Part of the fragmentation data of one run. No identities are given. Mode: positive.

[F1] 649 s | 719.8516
158.960 44
158.983 20
226.950 100
243.940 51
310.930 27
362.927 33
379.919 26
430.903 29
446.906 27
447.908 62

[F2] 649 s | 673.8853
128.952 22
129.988 29
158.961 46
200.954 100
226.950 86
265.960 48
336.928 30
404.906 24
431.212 22
447.914 24

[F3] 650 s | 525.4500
140.152 13
158.966 16
184.976 12
197.975 16
250.166 12
301.131 12
391.193 14
413.280 14
523.561 12
525.449 100

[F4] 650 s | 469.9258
98.918 13
129.988 100
158.963 16
177.157 13
198.962 14
198.990 14
199.139 14
200.952 17
221.982 18
467.312 15

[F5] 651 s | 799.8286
158.959 26
184.073 20
226.951 100
242.926 23
243.935 15
265.967 36
294.110 16
336.926 29
362.924 28
430.922 21

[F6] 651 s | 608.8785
158.963 23
200.951 100
226.951 36
265.960 51
270.978 26
336.926 21
337.940 16
354.068 18
362.924 17
607.332 16

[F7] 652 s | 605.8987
150.130 14
158.966 18
199.985 14
200.951 100
226.954 35
242.913 14
265.960 45
266.970 21
354.941 16
404.908 21

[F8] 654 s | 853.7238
129.987 18
226.953 57
265.964 26
362.932 19
379.915 26
430.915 40
446.891 26
447.904 35
514.886 24
853.729 100

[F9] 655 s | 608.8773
200.951 100
226.951 48
265.962 19
270.973 26
272.982 14
336.927 73
398.232 16
404.918 34
446.904 14
470.300 15

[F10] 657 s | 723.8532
158.968 24
226.950 100
362.919 32
362.926 31
362.942 27
430.915 36
540.894 24
685.424 22
686.439 21
686.955 21

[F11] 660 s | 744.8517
158.960 19
226.952 100
336.934 39
362.917 23
404.911 28
430.907 39
472.901 66
473.904 29
540.899 18
741.656 19

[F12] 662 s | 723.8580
226.950 100
294.944 24
362.931 35
430.915 24
431.908 21
472.910 30
485.022 22
498.910 22
608.870 20
685.436 33

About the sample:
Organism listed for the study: Scleractinia
Mass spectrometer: maXis
Preparation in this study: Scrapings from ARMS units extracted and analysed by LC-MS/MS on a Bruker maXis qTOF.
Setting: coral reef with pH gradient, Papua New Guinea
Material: ARMS unit scrapings
Method: maXis qTOF LC-MS
Title: Papua New Guinea pH gradient ARMS
Tags: marine, coral, ARMS
